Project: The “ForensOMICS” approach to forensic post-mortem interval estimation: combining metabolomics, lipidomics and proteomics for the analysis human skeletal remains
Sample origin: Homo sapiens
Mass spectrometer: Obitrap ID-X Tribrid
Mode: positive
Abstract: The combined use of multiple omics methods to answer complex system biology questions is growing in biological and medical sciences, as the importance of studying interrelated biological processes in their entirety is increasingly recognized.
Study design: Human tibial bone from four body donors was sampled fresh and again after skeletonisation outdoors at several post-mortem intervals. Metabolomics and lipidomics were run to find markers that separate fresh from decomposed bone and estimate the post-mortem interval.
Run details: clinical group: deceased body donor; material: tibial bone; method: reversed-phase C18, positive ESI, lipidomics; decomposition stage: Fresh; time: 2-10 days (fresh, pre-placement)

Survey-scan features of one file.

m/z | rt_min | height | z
829.727 | 10.44 | 1.5e6 | -
975.839 | 10.44 | 8.2e5 | 1
911.805 | 10.44 | 5.9e5 | -
923.636 | 10.44 | 4.5e5 | -
899.760 | 10.44 | 4.0e5 | -
608.634 | 10.44 | 3.2e5 | -
817.644 | 10.44 | 3.2e5 | -
710.630 | 10.45 | 1.1e6 | 1
744.653 | 10.45 | 7.3e5 | 1
814.712 | 10.45 | 5.5e5 | 1
921.310 | 10.45 | 5.0e5 | -
672.579 | 10.45 | 3.4e5 | -
685.616 | 10.45 | 3.2e5 | -
920.310 | 10.46 | 5.1e5 | -
671.576 | 10.46 | 3.6e5 | -
841.730 | 10.47 | 1.3e6 | 1
744.582 | 10.47 | 3.6e5 | -
912.727 | 10.48 | 1.4e6 | -
954.721 | 10.48 | 5.7e5 | -
734.644 | 10.48 | 3.8e5 | -
672.626 | 10.49 | 1.2e6 | 1
830.730 | 10.49 | 8.8e5 | -
695.702 | 10.49 | 4.7e5 | -
902.628 | 10.49 | 4.4e5 | -
880.614 | 10.49 | 4.0e5 | -
968.165 | 10.49 | 3.6e5 | -
683.617 | 10.49 | 4.9e5 | -
1022.893 | 10.49 | 4.0e5 | -
921.826 | 10.49 | 3.2e5 | -
578.414 | 10.49 | 3.2e5 | -
872.772 | 10.50 | 1.1e6 | 1
799.557 | 10.50 | 1.1e6 | -
734.521 | 10.50 | 1.0e6 | -
996.871 | 10.50 | 5.5e5 | -
421.353 | 10.50 | 5.2e5 | -
910.125 | 10.50 | 5.1e5 | -
815.077 | 10.50 | 5.0e5 | -
920.686 | 10.50 | 4.5e5 | -
407.337 | 10.50 | 3.7e5 | -
869.761 | 10.51 | 4.7e5 | -
599.503 | 10.51 | 4.6e5 | -
607.430 | 10.52 | 4.0e5 | -
682.613 | 10.53 | 8.1e5 | -
727.623 | 10.54 | 1.6e6 | 1
810.717 | 10.54 | 6.3e5 | 1
771.051 | 10.54 | 4.9e5 | -
528.437 | 10.54 | 3.5e5 | -
1021.881 | 10.54 | 3.2e5 | -
664.603 | 10.55 | 1.7e6 | 1
687.568 | 10.55 | 7.8e5 | 1
874.748 | 10.55 | 7.3e5 | -
727.025 | 10.55 | 6.2e5 | -
793.064 | 10.55 | 5.3e5 | -
673.494 | 10.55 | 3.9e5 | -
702.500 | 10.55 | 3.4e5 | -
831.734 | 10.55 | 3.3e5 | -
764.672 | 10.55 | 1.4e6 | 1
1054.295 | 10.55 | 8.7e5 | 1
836.732 | 10.56 | 2.0e6 | 1
898.788 | 10.56 | 8.7e5 | 1
900.764 | 10.56 | 7.8e5 | 1
964.712 | 10.56 | 6.1e5 | 1
1184.843 | 10.56 | 5.3e5 | -
887.609 | 10.56 | 5.1e5 | -
846.724 | 10.56 | 5.0e5 | -
866.097 | 10.56 | 4.7e5 | 2
733.550 | 10.56 | 4.6e5 | -
1141.820 | 10.56 | 4.1e5 | -
629.467 | 10.56 | 3.9e5 | -
924.640 | 10.56 | 3.7e5 | -
877.664 | 10.56 | 3.2e5 | -
798.660 | 10.59 | 4.7e5 | 1
968.824 | 10.62 | 1.9e6 | -
966.809 | 10.62 | 1.8e6 | 1
986.834 | 10.62 | 1.7e6 | 1
790.689 | 10.62 | 1.5e6 | 1
949.824 | 10.62 | 1.2e6 | -
972.858 | 10.62 | 4.1e5 | -
992.830 | 10.62 | 3.9e5 | -
929.797 | 10.62 | 3.4e5 | -
945.650 | 10.62 | 3.4e5 | -
620.436 | 10.62 | 3.3e5 | -
1009.849 | 10.62 | 3.1e5 | -
845.722 | 10.62 | 9.2e5 | -
822.071 | 10.62 | 8.3e5 | -
817.709 | 10.62 | 5.4e5 | 1
865.595 | 10.62 | 4.6e5 | -
607.764 | 10.62 | 3.8e5 | -
907.723 | 10.62 | 3.6e5 | -
910.123 | 10.62 | 3.4e5 | -
488.359 | 10.62 | 3.2e5 | -
938.778 | 10.63 | 7.8e5 | -
592.754 | 10.64 | 4.9e5 | -
879.783 | 10.64 | 4.8e5 | -
636.445 | 10.64 | 4.2e5 | -
510.436 | 10.64 | 4.0e5 | -
682.999 | 10.64 | 3.9e5 | -
648.462 | 10.64 | 3.6e5 | -
685.554 | 10.64 | 3.2e5 | -
974.835 | 10.65 | 1.7e6 | -
